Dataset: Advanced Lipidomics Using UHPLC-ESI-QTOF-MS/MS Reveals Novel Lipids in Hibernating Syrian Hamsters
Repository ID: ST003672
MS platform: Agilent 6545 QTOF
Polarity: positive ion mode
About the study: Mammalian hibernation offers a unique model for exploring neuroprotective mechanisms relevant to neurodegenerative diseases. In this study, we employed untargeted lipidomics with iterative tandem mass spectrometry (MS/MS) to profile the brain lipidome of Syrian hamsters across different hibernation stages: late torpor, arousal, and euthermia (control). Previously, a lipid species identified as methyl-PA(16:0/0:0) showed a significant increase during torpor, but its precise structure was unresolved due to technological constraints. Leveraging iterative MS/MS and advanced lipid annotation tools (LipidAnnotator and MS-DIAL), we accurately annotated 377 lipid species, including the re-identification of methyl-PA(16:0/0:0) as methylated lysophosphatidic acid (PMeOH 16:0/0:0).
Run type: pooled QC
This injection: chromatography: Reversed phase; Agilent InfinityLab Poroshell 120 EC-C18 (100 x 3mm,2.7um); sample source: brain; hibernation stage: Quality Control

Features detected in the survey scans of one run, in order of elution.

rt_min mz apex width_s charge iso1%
12.68 1526.003 1.0e3 7 - -
12.69 642.603 3.5e3 6 1 44
12.69 140.126 1.7e3 363 - -
12.69 1052.803 8.2e2 4 - -
12.69 212.201 7.5e2 25 - -
12.71 934.879 6.1e3 9 1 76
12.71 870.722 2.0e3 15 - -
12.71 1080.901 1.5e3 5 - -
12.71 699.659 1.3e3 6 - -
12.71 1078.887 1.3e3 7 1 72
12.71 425.399 1.1e3 5 - -
12.71 658.633 9.2e2 4 - -
12.71 739.657 8.8e2 22 - -
12.71 319.284 7.8e2 133 - -
12.73 1276.351 3.1e3 5 1 113
12.73 673.551 1.6e3 4 - -
12.73 182.165 1.5e3 401 - -
12.73 657.579 1.5e3 5 - -
12.73 1052.871 1.3e3 6 1 103
12.74 1481.026 1.4e3 8 - -
12.74 727.623 1.0e3 4 - -
12.74 839.742 1.0e3 20 - -
12.74 653.648 9.4e2 12 - -
12.74 791.687 8.9e2 19 1 66
12.74 661.612 8.8e2 4 - -
12.74 372.322 8.1e2 36 - -
12.76 869.720 3.5e3 15 - -
12.76 696.653 1.6e3 30 - -
12.76 625.520 1.5e3 4 - -
12.76 717.580 1.2e3 5 - -
12.76 1523.986 8.6e2 6 - -
12.76 871.727 7.6e2 19 - -
12.78 817.610 8.4e3 5 1 60
12.78 833.585 3.5e3 4 - -
12.78 1013.797 2.9e3 9 1 61
12.78 226.988 9.6e2 29 - -
12.78 886.731 7.6e2 10 - -
12.79 879.776 3.9e3 25 1 67
12.79 1430.009 3.0e3 5 1 79
12.79 1451.991 2.6e3 5 1 87
12.79 575.503 2.4e3 4 - -
12.79 1473.972 1.6e3 4 1 87
12.79 1257.412 1.5e3 5 1 107
12.79 1002.787 8.6e2 7 - -
12.81 603.534 3.6e3 7 1 46
12.81 1456.023 2.3e3 4 1 101
12.81 721.623 2.1e3 4 - -
12.81 601.518 2.0e3 5 1 53
12.81 895.786 1.1e3 18 - -
12.81 1028.806 9.6e2 6 1 79
12.81 740.715 9.4e2 4 - -
12.81 386.381 8.5e2 262 - -
12.81 933.821 8.2e2 5 - -
12.83 950.770 7.0e3 5 - -
12.83 665.655 6.6e3 22 1 48
12.83 1478.005 2.6e3 5 1 93
12.83 1078.819 2.0e3 7 1 67
12.83 736.728 1.7e3 5 1 50
12.83 768.754 1.5e3 4 - -
12.83 685.615 1.5e3 6 1 44
12.83 680.656 1.5e3 4 - -
12.83 1499.986 1.4e3 4 - -
12.83 892.718 1.3e3 4 - -
12.83 607.603 1.2e3 20 - -
12.83 656.621 1.1e3 11 1 62
12.83 874.650 1.1e3 70 - -
12.83 336.311 8.0e2 30 - -
12.84 753.672 3.6e3 9 1 51
12.84 697.647 3.1e3 8 1 58
12.84 276.144 2.4e3 385 - -
12.84 712.644 1.9e3 8 - -
12.84 610.611 1.6e3 7 1 55
12.84 659.594 1.5e3 7 - -
12.84 894.795 1.4e3 24 - -
12.84 934.830 1.1e3 6 - -
12.84 661.576 1.1e3 10 - -
12.86 1391.397 8.7e3 5 1 137
12.86 1351.371 3.4e3 5 1 95
12.86 1350.371 2.4e3 5 - -
12.88 861.675 6.1e3 5 1 59
12.88 837.725 3.7e3 6 - -
12.88 779.690 1.6e3 20 1 50
12.88 350.326 1.1e3 345 - -
12.88 309.228 8.5e2 19 - -
12.88 738.661 7.8e2 8 - -
12.89 655.633 1.3e3 9 - -
12.89 230.248 1.2e3 14 - -
12.89 419.315 1.0e3 342 - -
12.91 883.734 7.0e3 14 1 55
12.91 893.792 1.9e3 26 - -
12.91 1332.430 1.6e3 4 1 122
12.91 842.708 1.3e3 15 1 79
12.91 1331.431 1.1e3 4 - -
12.91 1084.872 8.6e2 6 - -
12.91 132.139 7.9e2 60 - -
12.93 805.702 2.5e3 7 1 54
12.93 847.662 9.4e2 14 - -
12.93 764.677 7.8e2 13 - -
12.93 199.187 7.5e2 59 - -
12.94 114.111 1.7e3 382 - -
